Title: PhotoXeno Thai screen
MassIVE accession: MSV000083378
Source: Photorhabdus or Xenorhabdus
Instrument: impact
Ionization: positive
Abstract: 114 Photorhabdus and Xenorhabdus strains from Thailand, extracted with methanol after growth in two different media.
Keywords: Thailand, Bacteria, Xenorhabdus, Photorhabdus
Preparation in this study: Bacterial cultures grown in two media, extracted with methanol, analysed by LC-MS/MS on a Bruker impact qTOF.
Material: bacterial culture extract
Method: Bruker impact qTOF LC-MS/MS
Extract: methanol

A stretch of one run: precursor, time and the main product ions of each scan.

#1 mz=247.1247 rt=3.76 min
strong (>30%): 102.0535 151.0860 193.1335
medium (5-30%): 95.0587 103.0525 110.0705 120.0799 121.0754 122.0833 149.0711 150.0783 165.1370 177.1019
weak (<5%): 123.0556

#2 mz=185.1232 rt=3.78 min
strong (>30%): 116.0486 144.0441
medium (5-30%): 97.9679 112.1116 114.0903 140.1064 144.0691
weak (<5%): 99.0550 100.9311 115.0528 118.0644 183.0925

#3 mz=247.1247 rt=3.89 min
strong (>30%): 102.0538 193.1339
medium (5-30%): 98.0589 100.0379 104.0510 110.0704 120.0652 120.0789 121.0775 128.1058 130.0655 130.0846 132.1006 134.0726 135.0908 136.0621 149.0714 150.0763 154.0730 163.0875 164.0943 177.1009

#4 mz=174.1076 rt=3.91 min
strong (>30%): 104.0475 118.0640 128.0487 128.1062 132.0439
medium (5-30%): 101.0027 102.0313 102.0443 103.0532 110.0670 115.0526 117.0565 119.0696 129.0463 130.0650 131.0593 132.1000 133.0461 143.0623 145.0755 146.0598 170.0805

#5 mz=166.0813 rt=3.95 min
strong (>30%): 103.0529 115.0532 120.0798
medium (5-30%): 102.0458 104.0568 105.0431 107.0475 107.0574 116.0534 116.9641 118.0627 121.0803 122.0829 123.0027 135.0911 137.1062 140.0503 141.0549 142.0651 149.1055
weak (<5%): 102.9872 106.0442

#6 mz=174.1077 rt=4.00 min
strong (>30%): 104.0488 118.0649 128.0485 132.0443
medium (5-30%): 101.0014 101.0366 103.0529 105.0432 115.0542 117.0564 117.0702 128.1075 129.0472 130.0664 131.0597 132.1022 142.0641 145.0759 146.0592 155.0574 172.0730
weak (<5%): 126.0337

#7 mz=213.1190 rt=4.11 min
strong (>30%): 98.0588 138.1268 154.0729 211.1439
medium (5-30%): 99.0624 112.0258 114.0906 126.0783 127.0860 137.0708 139.1301 153.0654 155.0773 155.1535 183.1490
weak (<5%): 110.0591 113.0703 184.1519

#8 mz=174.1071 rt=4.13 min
strong (>30%): 104.0482 117.0565 118.0643 128.0494 132.0434 132.1002
medium (5-30%): 101.0374 102.0452 112.0753 115.0549 117.0713 119.0488 119.0660 128.1082 129.0459 130.0632 146.0587
weak (<5%): 120.0533 129.1121 131.8677 133.0511 157.0739

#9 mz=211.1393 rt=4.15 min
strong (>30%): 98.0589 138.1271 154.0731 183.1493
medium (5-30%): 112.0258 114.0904 126.0781 127.0857 137.0701 153.0653 155.0777 155.1538
weak (<5%): 139.1304 194.1169

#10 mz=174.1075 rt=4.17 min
strong (>30%): 118.0644 128.0486 132.0434 132.1004
medium (5-30%): 103.0545 104.0485 105.0340 117.0569 119.0699 128.1062 129.0492 131.0676 133.0455 146.0609
weak (<5%): 112.9535 150.1151

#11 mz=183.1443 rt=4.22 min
strong (>30%): 115.0532
medium (5-30%): 97.9669 105.0664 107.0581 116.0571 118.0637 120.0660 120.0789 129.0685 135.0918 136.0961 136.1079 137.1065 138.1263 140.0494 142.0644 143.0609 154.0625 155.0597 168.0694
weak (<5%): 114.0452 165.1379

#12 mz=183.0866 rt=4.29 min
strong (>30%): 115.0533
medium (5-30%): 116.0562 140.0487 141.0568 142.0645 168.0681

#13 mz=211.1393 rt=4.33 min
strong (>30%): 98.0590 114.0905 138.1272 154.0733
medium (5-30%): 96.0796 110.0590 115.0937 127.0862 139.1302 153.0656 155.1537 166.1230 183.1496 194.1175
weak (<5%): 125.0703 137.0710

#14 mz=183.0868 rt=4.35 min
strong (>30%): 115.0535
medium (5-30%): 116.0558 141.0564 142.0645 168.0685
weak (<5%): 140.0494

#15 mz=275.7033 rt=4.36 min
strong (>30%): 114.0905 142.0858
medium (5-30%): 95.0592 112.0860 115.0941 143.0888 185.1640 213.1599 225.1709

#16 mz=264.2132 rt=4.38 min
strong (>30%): 114.0904 142.0856 262.0972
medium (5-30%): 110.0701 115.0946 120.0803 136.0752 150.1293 182.1161 185.1638 202.1912 213.1597 217.0759
weak (<5%): 116.0693 186.1668 196.1337 221.1645

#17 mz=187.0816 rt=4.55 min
strong (>30%): 103.0537 107.0487 115.0540 117.0560 120.0793 131.0477 144.0441 145.0505 160.0752 163.0865
medium (5-30%): 111.0529 116.0507 118.0620 130.0644 135.0918 142.0651 143.0700 146.0578 157.0758 169.0754 183.0922 185.0716

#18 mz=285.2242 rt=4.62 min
strong (>30%): 114.0904 142.0857 244.2130
medium (5-30%): 115.0936 141.1131 143.0892 185.1645 213.1596 227.1861 245.2158
weak (<5%): 131.1286

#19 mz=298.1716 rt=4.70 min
strong (>30%): 139.0861 151.0863 153.1015 187.1078
medium (5-30%): 130.0860 143.0585 143.1172 154.1051 169.0965 171.1123 188.1097 298.1750
weak (<5%): 128.0686 140.0918 152.0895

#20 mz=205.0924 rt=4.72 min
strong (>30%): 103.0529 115.0530 117.0563 118.0645 120.0799 130.0652 144.0790 146.0605 151.0855
medium (5-30%): 106.0639 114.0405 116.0625 119.0678 121.0846 123.0907 132.0782 135.0906 140.0495 142.0649 143.0715 144.0456 176.0157

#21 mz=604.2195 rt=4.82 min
strong (>30%): 197.1281 213.1231 296.1964 395.2647
medium (5-30%): 116.0696 169.1333 214.1262 217.1332 245.1283 297.1992 360.1913 367.2700 396.2678
weak (<5%): 198.1311 312.1918

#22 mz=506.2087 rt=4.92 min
strong (>30%): 184.0757 213.1236 229.0972 266.1023
medium (5-30%): 98.0587 116.0698 130.0641 183.0913 185.0795 188.0707 214.1266 216.0871 230.1006 248.0920 267.1080 506.2134
weak (<5%): 257.0916 363.1548 503.2121

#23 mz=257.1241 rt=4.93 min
strong (>30%): 95.0841 110.0699 112.1112 116.0694 120.0794 123.0896 130.0645 132.0815 139.0866 144.0430 150.0663 151.0684 155.0589 158.0949 159.0924 162.0353 178.0624 191.1184 211.0473 214.0563 215.0656 237.1239

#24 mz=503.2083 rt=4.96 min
strong (>30%): 184.0757 213.1230 229.0971 266.1019
medium (5-30%): 116.0693 130.0642 183.0917 185.0776 188.0703 216.0870 230.1000 248.0921 283.1439 390.1819 503.2141
weak (<5%): 98.0595 267.1055

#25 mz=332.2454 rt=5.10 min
strong (>30%): 112.0861 114.0904 142.0857 213.1597 326.2438
medium (5-30%): 95.0590 143.0891 150.1292 185.1648 196.1331 220.1678 225.1709 227.1751 255.1699 276.7101 327.2468 332.2499
weak (<5%): 115.0937 189.0353 226.1736

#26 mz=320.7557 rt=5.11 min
strong (>30%): 114.0907 142.0857 150.1290 185.1649 196.1329 202.1912 213.1600 220.1671 276.7093
medium (5-30%): 100.0748 115.0931 116.0699 130.0647 143.0889 164.1270 186.1673 197.1348 214.1635 221.1700 227.1752 255.1698 277.2118

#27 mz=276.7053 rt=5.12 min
strong (>30%): 220.0882
medium (5-30%): 128.1072 144.0802 191.0871 192.0935 202.0768 203.0853 204.0933 205.1011 235.1117 256.1334
weak (<5%): 118.0849 130.0658 197.1281 201.1021 220.1432 273.1810

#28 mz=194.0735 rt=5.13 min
strong (>30%): 150.0913 163.0861 164.1073 191.1170
medium (5-30%): 98.0600 100.0743 105.0689 107.0103 108.0796 124.1115 135.0443 141.1391 146.0580 150.9998 151.0950 151.1220 154.0739 157.0592 165.1105 169.1335 176.1068 178.1228

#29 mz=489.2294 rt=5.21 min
strong (>30%): 116.0694 213.1233
medium (5-30%): 120.0800 136.0749 169.1338 173.1292 197.1284 201.1237 214.1269 251.1208 326.1716 489.2337
weak (<5%): 206.0992 261.1245 265.1180

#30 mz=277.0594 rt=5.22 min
strong (>30%): 132.0108 191.0854 192.0932 220.0889
medium (5-30%): 104.0157 110.0708 113.9999 117.0568 118.0633 130.0639 145.0761 160.0206 162.0368 190.0780 193.0967 202.0772 203.0849 204.0944 205.1002 219.0769 235.1102 249.0685
